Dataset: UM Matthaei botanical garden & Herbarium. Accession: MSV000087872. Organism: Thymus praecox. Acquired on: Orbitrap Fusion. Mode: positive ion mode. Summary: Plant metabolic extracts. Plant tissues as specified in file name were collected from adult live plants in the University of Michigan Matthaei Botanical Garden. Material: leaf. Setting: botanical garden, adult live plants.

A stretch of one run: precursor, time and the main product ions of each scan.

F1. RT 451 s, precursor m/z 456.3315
[275.200, 100.0]|[257.190, 85.5]|[335.221, 82.3]|[456.332, 32.9]|[333.242, 22.9]|[301.216, 20.9]|[229.195, 16.9]|[406.295, 14.8]|[393.262, 13.7]|[239.179, 12.4]|[283.205, 11.2]|[315.231, 10.0]|[438.323, 9.2]|[203.179, 9.0]|[95.086, 4.2]|[319.226, 3.5]|[247.206, 3.2]|[191.179, 2.9]|[113.061, 2.8]|[121.102, 2.5]|[265.195, 2.4]|[201.164, 2.4]|[205.123, 2.4]|[197.133, 2.2]|[183.117, 2.2]|[179.107, 2.0]|[187.112, 2.0]|[159.117, 1.9]

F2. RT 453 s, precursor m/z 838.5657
[335.221, 100.0]|[275.200, 62.3]|[257.190, 50.5]|[393.263, 37.1]|[333.242, 20.5]|[301.216, 19.7]|[283.205, 5.9]|[229.195, 5.5]|[239.178, 3.1]|[410.291, 3.0]|[257.162, 2.9]|[95.086, 2.7]|[361.233, 2.4]|[315.231, 2.3]|[247.205, 2.3]|[203.179, 2.2]|[746.429, 2.1]|[428.302, 2.0]|[82.927, 1.8]|[693.012, 1.7]|[378.264, 1.7]|[217.190, 1.5]|[499.787, 1.5]|[380.998, 1.4]|[109.102, 1.3]|[205.123, 1.3]

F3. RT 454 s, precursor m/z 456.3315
[275.200, 100.0]|[257.190, 83.7]|[335.221, 81.2]|[456.331, 23.8]|[301.216, 16.6]|[229.195, 14.3]|[333.242, 13.9]|[239.179, 10.5]|[406.294, 9.9]|[438.321, 9.3]|[393.263, 8.4]|[203.179, 8.2]|[283.205, 7.7]|[95.086, 3.7]|[315.231, 3.6]|[319.228, 3.2]|[121.101, 3.0]|[247.205, 2.9]|[159.116, 2.9]|[113.060, 2.4]|[109.102, 2.0]|[191.179, 1.7]|[217.195, 1.6]|[197.132, 1.5]|[361.238, 1.4]|[201.164, 1.4]|[135.117, 1.4]|[119.086, 1.3]

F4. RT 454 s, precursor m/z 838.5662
[335.221, 100.0]|[275.200, 58.5]|[257.190, 47.0]|[393.263, 38.8]|[301.216, 21.4]|[333.242, 19.7]|[229.195, 5.4]|[239.179, 4.9]|[428.299, 4.0]|[283.206, 3.9]|[410.291, 3.8]|[361.237, 3.0]|[203.179, 2.4]|[247.205, 2.4]|[95.086, 2.4]|[315.231, 1.8]|[319.227, 1.8]|[378.261, 1.5]|[109.101, 1.2]|[396.276, 1.1]|[273.221, 1.0]|[121.101, 1.0]|[135.117, 1.0]|[149.133, 1.0]

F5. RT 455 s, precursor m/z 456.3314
[275.200, 100.0]|[257.190, 89.1]|[335.221, 84.5]|[456.331, 27.7]|[333.242, 16.2]|[229.195, 14.5]|[301.216, 14.4]|[239.179, 10.9]|[406.295, 9.5]|[438.320, 8.4]|[393.263, 8.2]|[203.180, 7.9]|[283.205, 7.6]|[95.086, 5.0]|[113.060, 3.8]|[159.117, 3.6]|[315.232, 3.5]|[319.226, 2.7]|[247.205, 2.6]|[121.101, 2.6]|[205.123, 2.2]|[265.194, 1.9]|[191.179, 1.7]|[201.163, 1.7]|[255.210, 1.5]|[217.194, 1.5]|[145.101, 1.4]|[183.116, 1.4]

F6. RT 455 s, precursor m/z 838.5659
[335.221, 100.0]|[275.200, 56.9]|[257.189, 46.0]|[393.263, 39.4]|[301.216, 21.1]|[333.242, 20.9]|[283.206, 5.2]|[229.196, 5.0]|[410.289, 4.8]|[239.179, 4.3]|[361.236, 3.5]|[428.301, 3.2]|[378.264, 2.5]|[315.231, 2.4]|[95.086, 2.4]|[396.271, 2.1]|[203.179, 1.6]|[113.060, 1.4]|[184.072, 1.4]|[747.806, 1.4]|[595.467, 1.2]|[319.224, 1.1]|[375.275, 1.1]|[576.511, 1.1]|[81.070, 1.1]|[94.905, 1.1]|[343.198, 1.0]

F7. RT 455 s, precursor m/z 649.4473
[177.088, 100.0]|[223.130, 95.2]|[207.099, 55.7]|[253.140, 52.2]|[193.119, 34.6]|[299.182, 7.8]|[269.172, 7.3]|[131.107, 5.6]|[369.223, 4.7]|[251.124, 3.8]|[59.050, 3.1]|[283.150, 3.0]|[339.212, 3.0]|[95.086, 2.4]|[589.414, 2.0]|[297.167, 1.9]|[267.155, 1.7]|[631.465, 1.6]|[147.116, 1.6]|[81.070, 1.5]|[159.118, 1.5]|[299.152, 1.3]|[239.161, 1.3]|[109.056, 1.3]|[53.977, 1.1]

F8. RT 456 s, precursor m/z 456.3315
[275.200, 100.0]|[257.190, 93.9]|[335.221, 86.9]|[456.330, 32.4]|[333.242, 21.3]|[301.216, 17.0]|[229.195, 14.4]|[239.179, 14.2]|[393.263, 12.9]|[406.295, 11.8]|[283.205, 9.3]|[438.327, 9.2]|[203.179, 7.8]|[315.232, 6.7]|[95.086, 5.5]|[319.227, 4.7]|[121.101, 4.2]|[159.117, 3.0]|[255.210, 2.9]|[201.163, 2.7]|[271.207, 2.6]|[265.195, 2.6]|[83.050, 2.5]|[247.204, 2.4]|[135.117, 2.1]|[113.060, 2.1]|[205.123, 2.0]|[147.117, 1.9]

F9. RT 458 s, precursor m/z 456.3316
[275.200, 100.0]|[335.221, 80.4]|[257.189, 79.0]|[456.338, 65.7]|[333.242, 34.9]|[301.215, 20.9]|[393.263, 16.5]|[315.233, 15.7]|[229.196, 15.6]|[283.205, 14.8]|[239.179, 13.5]|[438.284, 13.0]|[406.294, 12.7]|[191.179, 6.5]|[95.086, 6.0]|[203.178, 5.9]|[319.225, 5.5]|[265.195, 5.3]|[438.334, 5.0]|[121.102, 4.7]|[83.050, 4.1]|[287.238, 4.0]|[228.108, 3.7]|[107.086, 3.6]|[365.180, 3.6]|[330.241, 3.5]|[308.282, 3.4]|[227.770, 3.3]

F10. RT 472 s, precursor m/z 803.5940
[639.547, 100.0]|[803.592, 76.1]|[187.036, 63.7]|[184.073, 3.5]|[523.335, 1.6]|[135.116, 1.1]|[207.099, 1.1]|[81.070, 1.1]|[109.102, 1.0]

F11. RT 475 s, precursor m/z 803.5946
[639.546, 100.0]|[803.591, 71.4]|[187.036, 58.6]|[184.073, 3.3]|[185.135, 1.2]|[107.086, 1.1]|[525.205, 1.1]|[93.070, 1.1]|[184.973, 1.1]

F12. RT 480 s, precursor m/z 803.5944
[639.546, 100.0]|[803.593, 68.1]|[187.036, 61.3]|[184.074, 2.6]|[785.579, 1.8]|[81.071, 1.5]|[205.047, 1.2]|[207.099, 1.2]|[746.475, 1.1]|[525.352, 1.0]|[107.086, 1.0]
